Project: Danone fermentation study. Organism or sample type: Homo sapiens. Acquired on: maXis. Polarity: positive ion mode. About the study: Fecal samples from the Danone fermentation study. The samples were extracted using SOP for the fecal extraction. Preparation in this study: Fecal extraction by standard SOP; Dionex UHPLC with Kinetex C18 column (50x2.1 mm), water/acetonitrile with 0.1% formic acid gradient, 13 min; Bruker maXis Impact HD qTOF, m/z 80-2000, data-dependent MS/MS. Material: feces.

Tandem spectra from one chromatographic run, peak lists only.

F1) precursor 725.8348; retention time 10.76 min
725.8312:999 685.4415:264 686.4424:101 706.4792:54 723.1696:52 687.4498:32 226.9463:31 722.4917:29 723.8351:29 723.5937:28 723.5054:25 724.0266:19 705.4531:18 724.1816:17

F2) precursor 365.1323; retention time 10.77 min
365.1357:999 226.9514:166 90.9756:163 158.9644:136 227.9527:27 363.2407:26 101.0699:19 230.9862:13 298.9736:12 363.1877:11 162.9988:10 317.9969:10 225.0106:7 228.9965:7

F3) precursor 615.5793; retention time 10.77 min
615.5841:999 612.3942:140 226.9594:89 611.8956:81 90.9762:76 613.0650:70 612.8883:67 198.0964:53 613.4185:53 305.8665:44 255.9358:43 368.4440:43 273.1450:42 307.7023:42

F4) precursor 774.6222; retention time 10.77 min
226.9497:999 706.6335:942 707.6346:469 158.9635:213 498.9009:213 362.9277:175 430.9187:143 708.6451:143 725.8458:100 90.9746:77 566.8873:77 227.9510:74 770.6199:73 634.8760:70

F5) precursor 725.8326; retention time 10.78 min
725.8330:999 685.4354:193 686.4426:92 724.1687:36 226.9501:33 687.4459:31 705.8022:27 723.8442:26 723.4963:24 707.1784:23 87.0442:23 706.4822:22 724.0218:19 706.1503:17

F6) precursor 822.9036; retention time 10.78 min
822.9006:999 803.5624:401 802.8911:268 803.2220:252 226.9495:173 820.5437:167 803.8932:164 804.2198:149 820.5839:145 820.9057:143 786.5232:118 820.6893:95 821.2449:87 819.6491:86

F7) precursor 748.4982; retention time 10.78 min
725.5002:999 725.8318:618 725.1448:589 226.9523:492 726.5061:485 726.1781:282 724.8073:275 745.5827:270 746.6053:256 744.8268:169 711.3836:157 709.3907:140 745.1710:140 677.5949:125

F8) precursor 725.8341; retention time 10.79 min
725.8301:999 685.4365:265 686.4430:69 723.1699:43 724.1782:42 723.4908:28 226.9486:26 81.0331:23 709.4857:23 90.9758:19 101.0952:19 705.4875:19 723.8573:19 723.5978:18

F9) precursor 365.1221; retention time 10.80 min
226.9511:999 90.9772:793 158.9642:768 228.9575:81 243.0895:67 230.9849:66 363.2530:52 162.9944:51 363.2302:51 227.9542:41 160.9712:39 176.9742:36 298.9694:32 344.9248:32

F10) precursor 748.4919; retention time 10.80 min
725.8312:999 725.5003:558 726.1741:445 724.8131:394 725.1520:314 226.9512:265 745.6007:208 744.8317:180 437.1895:160 744.4930:155 745.5133:126 709.3765:124 746.5029:118 745.1791:113

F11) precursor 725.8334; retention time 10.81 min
725.8333:999 685.4380:161 686.4409:100 226.9552:44 687.4362:39 724.1879:36 705.8005:26 706.4744:22 723.1616:21 409.2642:16 117.0896:16 699.1035:16 723.5015:16 724.1048:16

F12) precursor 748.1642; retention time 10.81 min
725.8353:999 725.4994:955 726.1648:694 744.8420:554 745.1807:415 724.8186:352 725.1613:249 226.9546:246 746.5899:242 676.5881:239 726.5036:220 745.5173:220 677.5895:143 721.5003:143

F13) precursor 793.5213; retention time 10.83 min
226.9498:999 747.5001:817 496.3347:772 430.9076:738 789.8875:726 747.4658:715 790.1986:704 216.9284:692 757.5133:658 789.5297:636 756.4995:613 380.2490:545 720.0599:545 495.3120:522

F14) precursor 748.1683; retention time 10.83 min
725.8298:999 725.5010:826 744.8379:793 726.1727:442 744.5034:430 745.5827:291 226.9579:283 744.1742:240 746.6083:170 745.1736:163 677.6032:157 726.4904:145 746.1758:145 725.1594:141

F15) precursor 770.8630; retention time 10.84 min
226.9507:999 362.9266:392 158.9637:278 430.9099:238 498.9067:211 566.8934:196 706.6315:192 745.1710:69 768.0266:62 162.9992:59 726.5201:57 767.5485:54 744.8373:53 726.1479:46

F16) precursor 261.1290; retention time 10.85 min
261.1296:999 90.9767:99 148.0842:23 158.9642:20 206.1172:19 144.9878:18 216.8571:17 222.9716:16 192.0305:15 244.1916:15 151.1327:14

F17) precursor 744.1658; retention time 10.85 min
725.5043:999 744.1708:999 725.8395:829 726.1662:700 226.9511:449 726.5026:343 150.1290:262 725.1410:162 741.4592:159 200.9543:148 725.9628:140 151.1281:134 742.5119:128 741.5037:123

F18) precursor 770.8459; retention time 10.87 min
226.9513:999 498.8994:556 362.9234:357 430.9132:356 566.8810:245 707.6419:184 634.8880:150 158.9625:147 706.6330:141 744.5049:122 769.2005:92 726.1669:88 767.5380:88 744.8257:87

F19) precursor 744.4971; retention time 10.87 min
744.5012:999 725.5035:417 726.1644:412 226.9507:271 725.8208:258 726.4996:200 150.1272:170 742.5037:99 725.7558:98 742.8460:82 676.6082:81 461.3286:74 724.8092:73 740.4990:67

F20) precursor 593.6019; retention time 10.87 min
310.3106:999 593.6017:519 226.9515:337 327.3322:203 309.3198:163 524.9982:139 311.3050:108 249.1599:98 184.8896:96 252.8766:91 90.9766:86 120.9884:86 282.1271:84 570.0300:81

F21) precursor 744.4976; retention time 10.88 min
744.4986:999 725.8281:624 725.4964:568 726.1673:238 226.9516:234 362.9197:97 150.1292:93 726.5043:87 725.0129:84 724.8176:76 677.6158:75 726.8347:75 740.6281:66 200.9504:65

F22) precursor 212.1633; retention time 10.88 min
130.0856:999 212.1636:570

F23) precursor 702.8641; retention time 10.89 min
226.9522:999 430.9127:812 158.9628:320 362.9244:317 498.8998:224 699.4627:191 566.8939:179 365.1335:117 698.9527:117 699.9466:88 431.9141:82 702.8557:77 700.4799:67 567.8849:58

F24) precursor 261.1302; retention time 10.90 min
261.1305:999 204.0252:18 133.0989:16 90.9770:15 132.0042:14 147.1165:13 172.1066:13 190.9914:10 133.0603:9 217.1641:9

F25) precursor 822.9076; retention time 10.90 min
822.9020:999 226.9508:190 803.2188:134 820.5602:98 821.2598:64 802.8866:56 803.5400:49 820.6074:44 313.1889:40 821.3798:38 686.5970:38 686.4271:36 760.0458:35 786.0126:32

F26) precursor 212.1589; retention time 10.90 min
130.0855:999 212.1608:425 76.0487:39 131.0852:34 84.0792:30

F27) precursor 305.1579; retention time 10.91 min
305.1556:999 91.0558:104 212.2395:48 303.1693:43 212.1795:39 303.1410:39 283.2852:35 191.0698:34 80.0421:29 213.2368:28 289.0866:28 96.0954:23

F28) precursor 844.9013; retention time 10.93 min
822.5707:999 822.9096:569 822.2378:474 226.9518:443 841.2316:400 823.2432:316 841.5611:285 842.2327:207 840.9034:190 840.9797:160 243.9414:150 821.8725:135 430.9038:116 823.3852:114

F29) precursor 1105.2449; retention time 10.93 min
226.9534:999 1105.2466:932 430.9111:505 362.9251:407 702.8599:204 498.8969:184 634.8630:140 770.8507:135 200.9553:133 294.9405:126 1082.7533:113 566.8816:99 459.9164:92 787.8465:92

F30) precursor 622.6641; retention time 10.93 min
619.3693:999 226.9523:590 620.3729:411 216.9200:260 573.3519:253 340.3506:203 362.9226:161 352.8983:143 420.8806:122 619.5950:122 575.3766:116 188.1625:104 265.9748:104 555.6332:104

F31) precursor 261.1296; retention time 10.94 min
261.1293:999 90.9787:31 192.0356:17 179.1065:16 132.0522:15 194.1247:13 219.1327:13 150.1253:12 145.0619:11 233.8962:11 245.2039:11 107.0540:10 153.0919:9 147.0787:9

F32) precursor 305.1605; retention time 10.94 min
305.1570:999 91.0540:78 212.2381:30 212.1918:22 303.1028:22 239.9133:20 303.1410:20 190.0167:16 168.0372:15

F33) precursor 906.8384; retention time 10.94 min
226.9510:999 362.9257:301 634.8792:270 430.9168:169 158.9650:114 498.9100:102 566.8904:92 702.8573:89 770.8455:81 902.6071:74 294.9380:64 902.6556:61 904.1387:55 903.1000:54

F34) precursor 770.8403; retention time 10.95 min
226.9513:999 498.8983:309 430.9167:306 158.9631:255 362.9273:218 744.4913:174 744.8318:170 745.5219:100 745.1708:89 566.8921:87 294.9366:75 634.8681:67 768.0190:64 767.5392:57

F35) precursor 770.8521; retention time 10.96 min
226.9492:999 362.9288:448 430.9067:224 744.8273:192 498.9066:185 745.1701:179 744.4983:173 158.9637:166 566.8927:162 634.8763:126 726.1602:90 725.8228:76 744.1719:69 90.9772:53

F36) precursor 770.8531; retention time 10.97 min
226.9510:999 498.9000:329 158.9634:287 430.9121:244 744.4969:230 362.9206:184 744.8311:179 634.8726:130 566.8889:127 769.1785:116 90.9764:87 745.1785:82 767.2847:81 294.9419:68

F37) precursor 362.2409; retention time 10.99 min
362.2414:999 158.9630:519 90.9765:511 226.9494:469 227.9566:41 159.9657:30 284.9380:28 243.0946:24 108.9925:19 305.2799:18 360.3620:17 162.9285:16

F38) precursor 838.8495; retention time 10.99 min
226.9517:999 362.9275:280 566.8881:234 158.9644:139 430.9133:130 702.8648:114 498.8990:103 822.5668:81 634.8605:54 294.9362:44 227.9593:41 822.2584:41 90.9756:33 835.2270:31

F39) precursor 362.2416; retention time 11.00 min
362.2408:999 226.9515:351 158.9630:302 90.9767:272 228.9586:22 311.0207:20 227.9546:19 360.3661:16 320.3098:15 294.9442:14

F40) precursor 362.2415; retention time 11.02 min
362.2408:999 226.9507:357 90.9766:243 158.9624:200 360.3607:21 226.9151:13

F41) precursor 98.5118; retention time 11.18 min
87.0039:999 96.0095:960 90.9477:165 97.0093:71 87.0766:42 92.9489:39 87.0474:36 86.8698:35 88.9990:32 95.0088:31

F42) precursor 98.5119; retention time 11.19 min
96.0091:999 87.0041:762 97.0089:280 90.9464:200 87.9992:116 74.9514:90 86.9756:88 86.0094:65 96.0832:63 77.9985:61 85.9946:51

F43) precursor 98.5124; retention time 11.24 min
96.0090:999 87.0039:870 97.0105:107 90.9494:101 77.9974:69 87.0506:39 96.1151:36 82.9987:35 88.9578:35 80.9728:34 90.0009:30

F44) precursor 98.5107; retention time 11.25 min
87.0044:999 96.0087:609 97.0099:157 90.9476:84 88.0035:49 78.0027:39

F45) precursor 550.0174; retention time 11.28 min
526.9908:999 527.4876:364 133.9698:237 537.5007:153 115.9579:152 337.0987:140 247.9339:125 538.5107:120 539.0017:92 517.9904:91 537.0131:78 526.9318:73 431.4908:66 321.9276:63

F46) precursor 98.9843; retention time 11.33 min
98.9833:999 87.0051:854 96.0101:736 97.0086:227 90.9473:89 87.0966:57 78.0001:56 97.0308:51 80.9667:37

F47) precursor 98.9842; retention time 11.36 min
98.9839:999 96.0098:553 87.0049:329 97.0069:93 80.9753:42 88.9510:36 84.9438:30

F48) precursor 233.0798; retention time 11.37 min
233.0765:999 211.9364:434 188.9238:145 106.0423:109 149.9508:96 149.9895:96 215.0289:96 153.9853:91 175.0908:84 219.9669:81 193.9281:74 206.9397:74 84.9592:71 207.1253:71

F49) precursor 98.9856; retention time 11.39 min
98.9839:999 96.0102:703 87.0049:684 97.0082:129 90.9478:100 96.0757:79 87.0385:63 74.9808:50

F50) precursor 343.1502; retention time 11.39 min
163.0723:999 105.0358:224 307.3773:151 106.0321:117 164.0785:114 247.8858:111 340.8943:101 341.2618:92 275.0985:89 286.8674:86 284.8670:83 324.2574:83 164.0606:77 321.1231:77

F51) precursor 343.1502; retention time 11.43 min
163.0756:999 105.0323:303 164.0800:127 341.2677:84 229.0196:73 301.0739:65 123.9519:61 165.0764:59 301.9332:52 190.9903:48 270.8582:48 320.0882:44 293.8649:38 297.9875:38

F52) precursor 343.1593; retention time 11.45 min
163.0746:999 105.0334:322 164.0761:173 328.8662:71 246.8500:65 184.9339:61 331.8624:60 116.0576:58 262.9041:58 306.3468:54 192.8808:52 242.8634:52 270.9002:45 274.8817:43

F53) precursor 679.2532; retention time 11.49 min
365.1317:999 337.1035:329 366.1404:162 629.1705:106 365.0951:92 613.3481:87 170.9535:80 509.8299:78 646.0357:71 641.4399:68 367.1499:66 452.3228:66 502.7198:66 606.9417:63

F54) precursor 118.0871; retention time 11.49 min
118.0855:999 98.0159:74 113.9657:47 94.9474:45 104.9412:45

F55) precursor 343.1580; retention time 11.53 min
163.0754:999 105.0331:297 164.0794:135 268.8976:68 238.8736:60 317.3930:58 326.8786:58 165.0825:55 235.8804:55 286.9355:55 313.0573:55 175.0030:49 149.0639:45 214.8603:43

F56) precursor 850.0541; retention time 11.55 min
808.0000:999 809.0091:243 785.3447:135 807.7307:115 687.1347:108 350.9698:95 451.9546:91 434.8616:88 533.9399:88 127.9852:81 312.0765:81 735.6774:81 197.9907:78 183.0996:74

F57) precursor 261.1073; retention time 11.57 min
261.1075:999 237.0078:135 214.9315:107 227.9413:104 244.0670:104 238.9368:98 125.0934:95 136.9305:85 155.9744:79 235.8957:76 140.1136:72 209.1148:69 150.9782:66 228.8659:66

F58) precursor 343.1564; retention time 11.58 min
163.0759:999 105.0322:376 164.0774:126 291.8846:79 163.0415:75 152.1163:66 249.1173:59 191.0112:56 280.8917:49 324.3889:47 149.0564:45 303.9886:45 327.3764:44 91.0534:42

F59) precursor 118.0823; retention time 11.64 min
118.0845:999 76.9338:42

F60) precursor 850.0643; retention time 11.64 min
808.0046:999 850.0639:295 175.9875:174 299.9279:122 583.9726:110 359.9473:96 676.9845:90 173.9958:75 693.3386:72 801.0392:72 236.9621:67 265.0452:67 276.0139:67 245.9343:64
